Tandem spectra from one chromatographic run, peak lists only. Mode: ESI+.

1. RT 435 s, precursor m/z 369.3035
107.0880 [18]
137.1024 [20]
150.9744 [16]
222.7740 [13]
252.0959 [14]
309.1685 [14]
309.9933 [13]
310.0809 [20]
311.2904 [15]
321.2222 [16]
327.2101 [26]
329.2063 [16]
329.2821 [14]
334.3289 [16]
345.2098 [14]
347.2342 [17]
351.2970 [13]
357.0689 [15]
367.1705 [13]
367.2467 [13]
367.2963 [14]
369.3024 [100]

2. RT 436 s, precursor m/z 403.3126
101.0602 [6]
127.1118 [7]
138.9742 [6]
144.1304 [7]
171.1425 [100]
172.1469 [21]
173.1494 [5]
182.1059 [5]
201.1896 [5]
206.0713 [6]
247.2530 [7]
283.2335 [5]
306.2715 [6]
320.2391 [6]
321.2137 [7]
338.3547 [6]
347.0712 [7]
355.2596 [6]
360.3348 [7]
401.2038 [7]
401.2379 [9]
401.3055 [7]

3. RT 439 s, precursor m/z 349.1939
145.1134 [21]
155.0337 [13]
206.2512 [15]
219.1758 [18]
241.2908 [19]
251.1273 [12]
267.9409 [15]
270.0940 [15]
279.2575 [14]
304.2639 [41]
306.2542 [18]
307.1528 [15]
309.2086 [15]
321.3256 [17]
331.3027 [13]
332.2700 [12]
333.3150 [18]
335.2642 [13]
347.1935 [12]
347.2231 [16]
347.2581 [12]
349.1912 [100]

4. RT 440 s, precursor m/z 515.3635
109.1041 [32]
131.8691 [14]
191.1203 [14]
194.9587 [14]
217.0872 [16]
217.1194 [15]
246.1284 [15]
249.1487 [14]
290.0693 [14]
359.2672 [15]
361.0034 [15]
375.2869 [14]
395.2264 [15]
435.3829 [14]
445.0350 [16]
480.3808 [14]
486.1523 [16]
488.3431 [16]
513.2741 [14]
513.3315 [22]
513.3699 [21]
515.3638 [100]

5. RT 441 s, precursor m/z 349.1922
167.0768 [9]
204.0434 [9]
209.0456 [8]
209.1635 [7]
223.1719 [13]
240.2569 [10]
240.9511 [11]
262.9602 [11]
268.2633 [9]
301.3108 [8]
304.2725 [13]
305.2504 [12]
312.0769 [12]
322.3925 [10]
333.2859 [14]
334.2925 [8]
335.3115 [9]
347.1453 [12]
347.1809 [8]
347.2621 [13]
347.3973 [8]
349.1927 [100]

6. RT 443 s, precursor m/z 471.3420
123.1252 [11]
181.0874 [10]
207.9881 [10]
231.0911 [11]
241.2352 [10]
255.2701 [10]
296.2022 [9]
319.2273 [10]
329.9863 [12]
334.3227 [17]
339.2480 [14]
359.0862 [9]
359.2106 [16]
366.7057 [9]
381.2557 [9]
405.9145 [11]
406.0868 [11]
439.9308 [12]
454.1824 [10]
455.3490 [9]
468.2135 [11]
471.3387 [100]

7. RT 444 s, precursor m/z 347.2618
101.1362 [85]
112.9370 [82]
154.9075 [54]
207.0689 [71]
223.1541 [50]
252.8734 [52]
272.9946 [60]
280.8619 [57]
283.8665 [62]
301.2279 [59]
302.2506 [56]
304.2678 [94]
305.2543 [68]
306.2472 [55]
309.2094 [61]
344.9771 [77]
345.2505 [61]
347.2659 [100]

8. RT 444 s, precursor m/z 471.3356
124.0893 [10]
154.1287 [10]
169.1993 [10]
175.1548 [12]
202.1075 [14]
203.1693 [14]
221.0407 [10]
225.2328 [11]
230.8493 [14]
234.0880 [13]
247.0560 [11]
253.1739 [16]
333.3041 [10]
340.8960 [12]
345.1803 [17]
430.1983 [12]
432.4165 [11]
444.1166 [12]
466.8416 [10]
468.8120 [13]
469.2654 [20]
471.3368 [100]

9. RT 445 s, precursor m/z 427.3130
121.1009 [8]
231.8628 [9]
233.1973 [8]
236.8256 [8]
238.2388 [12]
257.2505 [7]
265.2325 [8]
280.9085 [9]
319.3001 [8]
326.8648 [8]
337.2775 [7]
343.1324 [9]
368.1582 [9]
379.0995 [9]
385.1844 [8]
387.8002 [7]
390.3228 [11]
391.3137 [8]
413.3496 [7]
425.2193 [15]
425.2977 [100]
427.3106 [58]

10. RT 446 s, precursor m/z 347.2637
157.1409 [21]
167.9959 [19]
177.1107 [22]
180.2239 [16]
188.8613 [16]
198.0563 [17]
239.2406 [16]
284.7720 [17]
286.0724 [18]
290.7777 [19]
305.2456 [18]
305.3359 [7]
308.2169 [23]
308.9856 [17]
309.2129 [14]
314.2944 [15]
347.2676 [100]

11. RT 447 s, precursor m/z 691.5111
129.9530 [16]
158.0148 [16]
174.0116 [15]
199.1701 [16]
285.8168 [16]
296.1783 [20]
307.2016 [18]
320.6592 [17]
322.2175 [17]
327.1525 [15]
330.2076 [16]
335.1549 [21]
357.1967 [17]
381.2480 [15]
413.2687 [18]
449.7257 [17]
464.0953 [17]
542.3116 [16]
564.3846 [17]
571.3519 [17]
646.6744 [17]
691.5087 [100]

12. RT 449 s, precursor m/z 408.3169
120.9106 [16]
126.9639 [18]
175.1548 [21]
192.1429 [36]
206.1555 [25]
218.8932 [15]
220.1132 [19]
221.1830 [31]
239.2437 [17]
250.1811 [100]
252.0517 [16]
266.1751 [25]
272.0916 [18]
334.1798 [16]
349.3426 [17]
360.3348 [23]
368.2125 [16]
376.3434 [17]
387.2560 [15]
405.7102 [17]
406.3402 [45]
408.3142 [16]

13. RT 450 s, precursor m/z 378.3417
105.0763 [8]
128.9370 [6]
136.9558 [7]
143.1482 [7]
163.9907 [7]
196.8210 [9]
243.0985 [8]
277.1808 [8]
295.2035 [6]
297.1375 [6]
303.9369 [7]
306.7834 [8]
318.1000 [6]
333.3005 [13]
334.3216 [8]
339.1821 [12]
355.1959 [7]
357.2004 [12]
363.3009 [6]
365.3700 [7]
376.3349 [16]
378.3421 [100]

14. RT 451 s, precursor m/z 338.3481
123.1186 [13]
135.1208 [17]
155.0040 [17]
161.0494 [15]
163.1563 [13]
181.1623 [15]
184.1784 [13]
196.1742 [15]
213.2100 [14]
226.2189 [18]
241.2445 [14]
253.0822 [13]
272.1933 [15]
294.3293 [13]
297.3089 [14]
303.1295 [14]
319.2397 [13]
321.2186 [13]
321.3245 [32]
323.2966 [13]
336.2175 [15]
338.3475 [100]

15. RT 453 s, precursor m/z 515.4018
145.0200 [8]
159.0693 [9]
165.1005 [7]
167.0974 [9]
185.1244 [9]
240.1645 [10]
246.8434 [7]
253.2024 [8]
257.2532 [11]
298.1806 [9]
321.3719 [9]
328.2903 [10]
355.1584 [7]
383.2039 [8]
403.2351 [8]
479.4614 [9]
511.8440 [7]
512.3425 [9]
512.7579 [10]
513.7943 [8]
513.8484 [11]
515.4020 [100]

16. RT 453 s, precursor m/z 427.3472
116.0762 [7]
129.1041 [5]
162.9202 [5]
228.2036 [5]
233.1001 [7]
244.7978 [5]
248.1388 [5]
265.1775 [6]
266.2571 [6]
278.1153 [6]
280.9319 [6]
307.8190 [6]
315.1907 [5]
327.2461 [5]
345.1470 [5]
371.1333 [6]
372.1916 [6]
381.1276 [5]
408.9335 [6]
411.2737 [5]
425.2964 [100]
427.3463 [38]

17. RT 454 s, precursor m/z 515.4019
75.9581 [16]
122.0989 [15]
149.1349 [14]
154.1262 [16]
165.0954 [14]
177.1187 [16]
221.0821 [14]
269.2089 [18]
279.1645 [13]
287.2915 [15]
330.2645 [14]
343.2319 [14]
426.0213 [14]
427.2044 [14]
440.7739 [14]
453.2046 [15]
455.9262 [14]
473.8381 [16]
497.3596 [15]
500.2914 [13]
513.4517 [13]
515.4003 [100]

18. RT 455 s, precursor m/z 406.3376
149.0257 [4]
166.8789 [5]
206.1598 [8]
213.1752 [4]
221.1793 [4]
222.1954 [4]
231.1849 [4]
249.1707 [4]
250.1838 [7]
251.1872 [4]
266.1808 [5]
271.3178 [4]
277.1311 [3]
341.0576 [4]
341.7265 [4]
356.8697 [4]
360.3304 [31]
361.3274 [13]
388.3449 [4]
391.1839 [4]
404.2151 [5]
406.3369 [100]

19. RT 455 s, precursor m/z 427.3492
127.0782 [8]
155.1031 [5]
173.0893 [6]
179.0004 [5]
199.1017 [6]
242.8598 [5]
253.1518 [6]
275.0391 [5]
296.1440 [6]
299.2841 [6]
317.1854 [5]
321.2115 [6]
329.2207 [6]
338.3468 [16]
341.1127 [5]
341.2076 [6]
343.0882 [6]
361.3474 [6]
384.2831 [5]
425.2143 [5]
425.2965 [100]
425.4673 [6]

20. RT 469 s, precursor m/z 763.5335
166.1320 [12]
272.0916 [11]
350.2949 [13]
379.2815 [13]
404.3532 [11]
406.3388 [100]
407.3364 [40]
423.2056 [12]
451.1905 [13]
462.0666 [12]
464.2967 [12]
586.1031 [11]
593.3627 [12]
621.2752 [12]
621.3496 [16]
703.4234 [11]
723.4406 [13]
724.9339 [14]
760.5092 [19]
761.0272 [11]
761.4827 [11]
763.5258 [86]

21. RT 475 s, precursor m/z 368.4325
145.0272 [16]
145.1062 [13]
183.1407 [8]
246.9309 [12]
247.2436 [9]
261.2343 [13]
284.1413 [6]
285.2555 [10]
287.2106 [9]
296.0414 [13]
315.3249 [10]
321.1794 [15]
327.2101 [12]
350.1981 [13]
355.0647 [6]
365.1419 [10]
366.0356 [13]
366.1471 [13]
366.2792 [17]
368.4333 [100]

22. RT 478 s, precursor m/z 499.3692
104.0472 [13]
155.0610 [14]
173.0814 [13]
219.0551 [14]
227.1263 [15]
254.2733 [14]
262.7732 [15]
281.2553 [14]
286.0388 [15]
392.2349 [12]
395.1790 [15]
396.3383 [13]
413.2444 [14]
419.1523 [13]
434.4372 [14]
437.3232 [13]
457.1161 [12]
458.1686 [21]
477.1951 [13]
481.1920 [15]
497.7588 [14]
499.3720 [100]

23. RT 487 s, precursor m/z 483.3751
166.0962 [17]
173.0814 [16]
221.0762 [15]
263.1280 [18]
267.9366 [14]
311.1324 [14]
331.1072 [22]
370.4286 [15]
412.7917 [15]
418.1268 [14]
439.8765 [15]
442.1278 [18]
444.2088 [16]
451.3764 [20]
463.7055 [17]
480.0016 [17]
480.5203 [15]
481.2730 [50]
481.3348 [16]
481.5585 [15]
481.8146 [16]
483.3737 [100]

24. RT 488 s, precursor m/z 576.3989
131.0778 [8]
171.1375 [8]
181.0847 [8]
223.1571 [9]
278.2414 [11]
283.2703 [10]
441.3336 [8]
488.2508 [10]
498.0961 [9]
505.3311 [8]
512.8840 [8]
533.3401 [9]
561.2939 [9]
561.4871 [8]
562.4443 [8]
565.4057 [12]
565.9260 [9]
568.3038 [11]
573.2409 [9]
573.9172 [25]
574.4128 [15]
576.3911 [100]

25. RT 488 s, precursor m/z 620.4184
185.0134 [17]
204.1599 [16]
219.2141 [16]
318.8631 [16]
323.1500 [16]
363.8584 [17]
399.2818 [17]
419.3356 [16]
434.3667 [18]
449.3040 [15]
505.3624 [20]
512.3076 [20]
556.4931 [21]
576.3881 [17]
576.9052 [17]
598.3781 [17]
617.4965 [45]
617.8048 [17]
617.9376 [18]
617.9828 [20]
618.4436 [21]
620.4248 [100]

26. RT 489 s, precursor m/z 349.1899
107.9645 [4]
129.9870 [5]
174.0063 [6]
197.1588 [4]
205.1329 [4]
208.1723 [4]
229.1390 [6]
233.0818 [5]
243.1016 [4]
246.0971 [4]
291.1713 [4]
299.1018 [6]
302.2229 [4]
304.2699 [4]
306.1671 [4]
309.2043 [4]
321.3168 [4]
328.0381 [6]
347.1663 [6]
347.2045 [6]
347.2638 [4]
349.1916 [100]

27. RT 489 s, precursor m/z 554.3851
173.0238 [13]
237.1073 [12]
255.1271 [11]
265.2681 [14]
277.9495 [14]
285.7529 [12]
315.2013 [13]
357.1435 [12]
375.1829 [13]
429.3103 [12]
430.3757 [13]
443.5341 [13]
491.3453 [13]
507.3406 [13]
514.2316 [12]
551.2785 [13]
551.3923 [13]
551.6451 [31]
551.8983 [13]
552.3688 [14]
552.6502 [19]
554.3820 [100]

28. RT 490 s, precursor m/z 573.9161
132.0816 [55]
177.1266 [61]
189.0773 [50]
213.1519 [56]
236.0733 [59]
236.1711 [50]
272.8664 [46]
280.1124 [49]
415.2320 [67]
421.2357 [52]
423.2383 [46]
425.3359 [51]
433.2275 [49]
455.1409 [49]
485.4509 [47]
529.0403 [56]
532.3806 [50]
555.4097 [46]
571.2473 [57]
571.4285 [100]
572.3306 [68]
573.9139 [88]

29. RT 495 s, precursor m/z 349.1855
77.0733 [5]
135.0838 [5]
153.1007 [5]
165.0877 [6]
183.2053 [4]
203.1891 [6]
230.0582 [5]
249.1173 [4]
250.1921 [5]
258.1509 [4]
282.9156 [5]
303.2403 [4]
305.2733 [5]
309.1045 [4]
319.0975 [4]
319.3143 [4]
333.2242 [5]
333.8308 [5]
347.1712 [4]
347.2090 [5]
347.2596 [5]
349.1900 [100]

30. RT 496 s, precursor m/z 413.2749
85.9572 [7]
107.9727 [15]
187.1405 [7]
189.0193 [8]
191.1286 [7]
226.8805 [7]
231.0488 [7]
251.1904 [7]
301.1438 [7]
311.2868 [8]
328.2254 [7]
336.7261 [7]
350.3420 [7]
351.2000 [7]
364.4315 [7]
365.1837 [7]
366.3772 [11]
379.3203 [7]
409.6618 [7]
411.3176 [16]
411.3759 [18]
413.2744 [100]

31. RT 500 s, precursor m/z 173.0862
85.8982 [16]
123.9763 [16]
132.0908 [12]
132.1136 [5]
137.0652 [10]
173.0834 [100]

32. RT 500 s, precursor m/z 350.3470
84.9368 [15]
95.0907 [17]
109.0688 [17]
114.0898 [16]
129.9938 [19]
190.7988 [16]
197.0834 [21]
235.1360 [28]
250.1858 [18]
259.7191 [16]
259.9853 [19]
264.1646 [15]
265.1645 [17]
277.1940 [24]
289.7306 [16]
292.2753 [17]
303.3131 [21]
309.2213 [25]
329.0836 [19]
348.2950 [15]
348.3284 [19]
350.3509 [100]

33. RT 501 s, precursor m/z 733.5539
153.1622 [12]
158.1698 [13]
184.0780 [11]
201.1360 [12]
227.2072 [12]
273.1819 [11]
291.2222 [12]
305.1795 [11]
346.0973 [12]
393.2913 [13]
400.1566 [12]
438.1970 [12]
438.3885 [13]
585.6217 [12]
675.0864 [13]
684.2800 [13]
730.4924 [18]
730.5876 [15]
730.8150 [14]
731.5072 [19]
731.9769 [12]
733.5590 [100]

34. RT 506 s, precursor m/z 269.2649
88.0722 [17]
89.9525 [14]
126.9661 [14]
137.0652 [10]
152.1473 [11]
157.1060 [12]
192.0040 [7]
192.1004 [15]
199.1887 [10]
209.1232 [8]
223.1244 [11]
229.2233 [13]
231.0306 [10]
237.8245 [5]
250.1260 [10]
251.2061 [10]
253.1834 [8]
255.2034 [17]
267.1731 [9]
267.2808 [14]
269.2656 [100]

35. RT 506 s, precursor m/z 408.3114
109.0480 [10]
193.8577 [14]
210.9998 [11]
217.0872 [12]
222.1925 [14]
236.1680 [10]
236.9909 [10]
251.1210 [10]
251.1834 [9]
286.2002 [9]
321.2415 [9]
360.3285 [28]
361.3338 [14]
362.3474 [12]
368.3834 [11]
376.3279 [9]
393.1966 [9]
394.0292 [10]
405.3416 [12]
406.2693 [12]
406.3380 [100]
408.3119 [10]

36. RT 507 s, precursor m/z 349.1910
80.0668 [6]
81.9446 [8]
103.0595 [8]
109.1062 [7]
200.1752 [7]
219.9627 [11]
281.7859 [9]
299.1086 [8]
302.2540 [7]
304.2573 [9]
305.2768 [6]
311.1306 [6]
321.3184 [7]
329.2243 [7]
333.2750 [7]
346.2305 [7]
346.7081 [8]
347.1577 [8]
347.1897 [6]
347.2564 [7]
347.3268 [8]
349.1918 [100]

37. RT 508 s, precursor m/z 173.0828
133.9626 [5]
156.0706 [13]
171.0730 [11]
171.1062 [12]
173.0834 [100]

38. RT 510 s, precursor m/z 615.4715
237.1410 [10]
250.1889 [9]
266.1792 [8]
311.3009 [8]
313.2867 [11]
319.2325 [35]
321.1402 [10]
361.1697 [12]
382.1067 [9]
393.2124 [11]
469.3547 [12]
474.4401 [9]
530.3403 [10]
568.7211 [9]
594.8752 [10]
595.4720 [9]
606.9520 [11]
612.4617 [9]
613.3159 [11]
613.3607 [13]
613.4301 [9]
615.4713 [100]

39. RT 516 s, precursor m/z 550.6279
115.9648 [68]
195.9904 [65]
227.2072 [75]
236.1558 [73]
268.1265 [68]
291.1848 [80]
295.2069 [93]
322.2210 [83]
372.0611 [65]
379.2815 [75]
393.2636 [81]
394.4557 [67]
414.2680 [100]
477.7079 [81]
507.2151 [71]
520.4111 [85]
523.0825 [73]
533.5652 [75]
543.3914 [73]
548.4940 [71]
548.6265 [67]
548.8225 [95]

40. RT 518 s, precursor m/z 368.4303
114.1514 [10]
128.9663 [12]
207.1777 [11]
224.2101 [8]
228.1969 [13]
235.0415 [9]
241.8844 [9]
281.8894 [10]
306.2820 [9]
309.0695 [7]
311.2693 [8]
324.3345 [11]
335.2751 [7]
335.3188 [7]
338.3046 [9]
349.2459 [9]
349.3537 [9]
360.7087 [9]
366.1079 [7]
366.3175 [8]
366.3767 [9]
368.4333 [100]

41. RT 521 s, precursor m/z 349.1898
88.0330 [3]
97.9041 [3]
109.1041 [4]
177.1478 [4]
208.9248 [3]
213.8727 [3]
214.0210 [3]
229.0818 [3]
249.1832 [6]
266.1857 [4]
271.2392 [3]
276.0262 [3]
277.0350 [3]
287.8142 [4]
292.7788 [3]
304.2631 [8]
304.2942 [3]
305.2682 [3]
338.2278 [4]
347.1762 [6]
347.3053 [4]
349.1903 [100]

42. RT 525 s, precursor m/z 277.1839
94.1253 [14]
153.1302 [9]
165.1721 [12]
169.1217 [11]
189.1512 [8]
196.0126 [10]
196.0878 [10]
203.0927 [9]
212.0267 [10]
219.1286 [14]
221.1708 [13]
233.0272 [13]
237.1777 [9]
247.7473 [15]
248.1545 [12]
250.9256 [4]
254.0780 [26]
259.1188 [14]
275.1172 [20]
275.1645 [10]
277.1828 [100]

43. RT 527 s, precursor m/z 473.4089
116.0572 [16]
116.0762 [16]
117.0552 [15]
133.0916 [16]
144.9409 [17]
149.1422 [16]
165.0949 [18]
172.1206 [23]
203.1097 [16]
208.1091 [15]
238.1835 [16]
239.1176 [15]
387.1777 [15]
430.3881 [17]
432.2345 [18]
441.0161 [17]
454.3223 [16]
470.7648 [15]
471.1103 [100]
471.1726 [27]
471.2525 [22]
471.3464 [23]

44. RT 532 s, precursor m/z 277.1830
122.0593 [13]
123.1208 [14]
127.0625 [11]
145.0559 [14]
173.0291 [11]
181.0927 [9]
187.1051 [13]
215.0348 [14]
219.1847 [15]
233.2367 [10]
235.0506 [9]
236.0645 [11]
239.7978 [13]
256.0588 [16]
275.1140 [26]
275.1430 [15]
277.1826 [100]

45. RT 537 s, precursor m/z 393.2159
133.1031 [3]
149.0282 [11]
203.1409 [4]
235.2092 [3]
238.0270 [3]
241.0375 [4]
248.0761 [3]
259.9179 [3]
274.1229 [4]
289.6798 [4]
292.2039 [3]
320.2995 [3]
332.3606 [3]
333.0753 [3]
334.3579 [4]
371.1792 [3]
377.2815 [3]
390.3385 [3]
391.2086 [5]
391.3052 [3]
391.3884 [3]
393.2159 [100]

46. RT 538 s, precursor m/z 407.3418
107.0879 [22]
147.1209 [20]
167.0614 [21]
220.1869 [22]
222.1895 [23]
232.1930 [23]
236.1645 [27]
250.1851 [64]
262.1835 [20]
272.0522 [21]
283.2636 [21]
302.1710 [20]
309.2198 [20]
333.3222 [26]
357.7005 [20]
376.3152 [22]
396.1878 [24]
404.2052 [22]
405.2033 [39]
405.2685 [34]
405.3354 [22]
407.3398 [100]

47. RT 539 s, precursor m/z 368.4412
98.9083 [48]
125.9842 [41]
207.1032 [45]
227.1832 [40]
243.2659 [41]
282.9624 [76]
284.8223 [40]
284.9062 [46]
287.1566 [44]
304.1588 [41]
319.3036 [42]
325.1912 [60]
346.0307 [40]
348.2956 [44]
349.2607 [65]
350.2837 [36]
351.2224 [44]
352.3004 [40]
366.1655 [42]
366.2030 [45]
366.3213 [100]
366.3759 [43]

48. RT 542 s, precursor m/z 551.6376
100.0828 [17]
173.0892 [14]
248.8913 [14]
255.2415 [16]
270.2966 [16]
296.3311 [18]
298.3561 [30]
299.3580 [17]
336.3320 [14]
337.1678 [15]
350.1385 [14]
352.2668 [14]
371.1716 [17]
371.2827 [18]
406.2992 [15]
407.1014 [16]
478.2079 [17]
508.6675 [14]
534.4983 [16]
537.0211 [14]
549.3787 [16]
551.6398 [100]

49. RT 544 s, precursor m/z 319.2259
98.9360 [7]
104.1060 [13]
114.0940 [16]
136.0936 [9]
145.0176 [14]
203.0757 [14]
233.0393 [16]
233.0818 [13]
236.8777 [14]
240.2816 [14]
243.0861 [12]
259.1905 [17]
272.1407 [10]
275.1743 [15]
299.1946 [19]
301.1830 [11]
303.1468 [19]
314.3649 [12]
314.8165 [8]
317.1293 [15]
317.2163 [22]
319.2297 [100]

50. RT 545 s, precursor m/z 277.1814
94.0655 [6]
137.1350 [7]
169.1295 [8]
188.0968 [6]
197.8856 [4]
200.9724 [6]
233.1274 [5]
239.1329 [7]
254.0716 [4]
256.0667 [11]
257.2633 [4]
259.1161 [6]
275.1164 [16]
275.1546 [5]
277.1830 [100]

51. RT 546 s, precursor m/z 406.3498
132.9884 [16]
155.0659 [20]
157.1259 [18]
193.1605 [18]
206.1626 [15]
221.1826 [31]
248.1701 [19]
250.1753 [28]
265.1515 [16]
266.1846 [37]
293.3099 [22]
307.1632 [16]
315.1977 [18]
319.0300 [18]
350.0492 [24]
360.3322 [100]
361.3322 [42]
362.3468 [16]
363.2855 [18]
389.4156 [16]
404.2092 [26]
404.7092 [18]

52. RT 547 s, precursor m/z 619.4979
141.0334 [21]
163.0776 [17]
214.1578 [19]
233.1608 [17]
255.2351 [20]
287.1431 [15]
319.2316 [56]
345.1802 [17]
376.3318 [17]
444.3681 [17]
462.0323 [16]
493.6891 [17]
534.3695 [19]
577.4630 [16]
588.7206 [16]
594.0266 [21]
603.3314 [17]
616.4747 [31]
617.3436 [24]
617.3967 [25]
617.4868 [100]
619.5034 [66]

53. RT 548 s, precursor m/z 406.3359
158.1148 [7]
171.1166 [6]
209.1922 [6]
234.1550 [7]
244.1913 [6]
247.1404 [6]
250.1862 [6]
256.2434 [6]
273.7180 [6]
319.2290 [6]
348.3284 [6]
359.3500 [6]
360.1460 [6]
360.3299 [30]
360.3801 [6]
364.2834 [6]
371.1945 [6]
404.2092 [11]
404.2372 [7]
404.3216 [6]
404.7052 [8]
406.3361 [100]

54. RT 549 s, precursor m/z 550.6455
111.1181 [6]
209.0887 [6]
230.2121 [8]
250.1575 [8]
257.1899 [6]
295.1385 [7]
298.3531 [15]
298.9951 [6]
305.1691 [6]
323.2680 [7]
338.2534 [6]
372.2644 [6]
393.2281 [7]
449.2871 [8]
455.3954 [7]
469.3503 [7]
533.4688 [7]
536.4359 [7]
547.5120 [6]
548.4288 [6]
548.6198 [7]
550.6397 [100]

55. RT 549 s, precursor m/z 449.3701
84.9734 [14]
103.0918 [15]
129.0589 [13]
149.0257 [15]
181.0954 [20]
190.1454 [15]
196.1017 [15]
258.8448 [16]
277.1774 [21]
291.2900 [17]
293.1294 [14]
319.2361 [14]
373.3167 [15]
381.2169 [13]
389.2743 [14]
393.2242 [14]
407.9406 [15]
426.3784 [20]
447.1701 [28]
447.2296 [24]
447.3499 [26]
449.3665 [100]

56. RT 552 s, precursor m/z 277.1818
95.0189 [10]
99.1280 [7]
107.0756 [12]
124.0871 [9]
135.1185 [12]
149.0257 [7]
181.1355 [9]
186.0293 [7]
190.1619 [9]
212.0209 [12]
217.2015 [9]
219.1721 [9]
223.9689 [7]
234.9195 [9]
236.0549 [10]
254.0671 [10]
259.1169 [11]
259.9981 [11]
273.9780 [10]
275.1153 [33]
275.1771 [11]
277.1846 [100]

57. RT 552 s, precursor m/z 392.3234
149.0266 [55]
252.1496 [37]
264.9022 [38]
281.1753 [38]
289.1655 [42]
291.2357 [40]
301.2900 [45]
305.1587 [39]
311.1114 [42]
319.2254 [42]
333.2206 [43]
348.3395 [38]
372.8403 [40]
373.2052 [41]
373.2590 [41]
373.7587 [46]
375.3100 [40]
390.1997 [100]
390.2599 [52]
390.3125 [93]
390.3647 [46]
392.3236 [76]

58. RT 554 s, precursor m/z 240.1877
128.0351 [33]
133.0882 [36]
163.9626 [26]
167.1796 [37]
171.1192 [35]
180.1838 [29]
195.1277 [100]
196.1365 [49]
198.2383 [36]
199.9699 [43]
202.0057 [39]
204.8226 [17]
205.1985 [47]
217.9819 [34]
221.1205 [37]
223.1660 [64]
236.9817 [25]
238.1467 [23]
238.1743 [29]
238.2203 [24]
240.1890 [33]

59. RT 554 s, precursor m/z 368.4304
171.1218 [7]
192.9477 [6]
200.9893 [7]
235.1695 [7]
256.2657 [6]
268.2665 [7]
313.3360 [7]
324.3274 [6]
327.2405 [6]
338.3192 [6]
344.3419 [8]
349.0786 [7]
350.3283 [7]
351.1851 [6]
353.3278 [6]
366.1769 [11]
366.2220 [6]
366.2715 [7]
366.3477 [7]
366.3770 [12]
366.4162 [10]
368.4332 [100]

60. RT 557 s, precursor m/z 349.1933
84.0337 [2]
93.0727 [2]
137.0605 [2]
174.9942 [2]
205.2184 [2]
206.2112 [2]
208.1837 [2]
229.1239 [2]
265.0425 [2]
275.9469 [2]
281.9963 [2]
294.3668 [2]
304.2706 [2]
309.3108 [2]
312.0207 [2]
313.9419 [2]
318.1709 [2]
320.1287 [2]
338.7145 [2]
346.3230 [2]
347.1733 [2]
349.1913 [100]

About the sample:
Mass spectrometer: maXis
Sample: blank injection
Data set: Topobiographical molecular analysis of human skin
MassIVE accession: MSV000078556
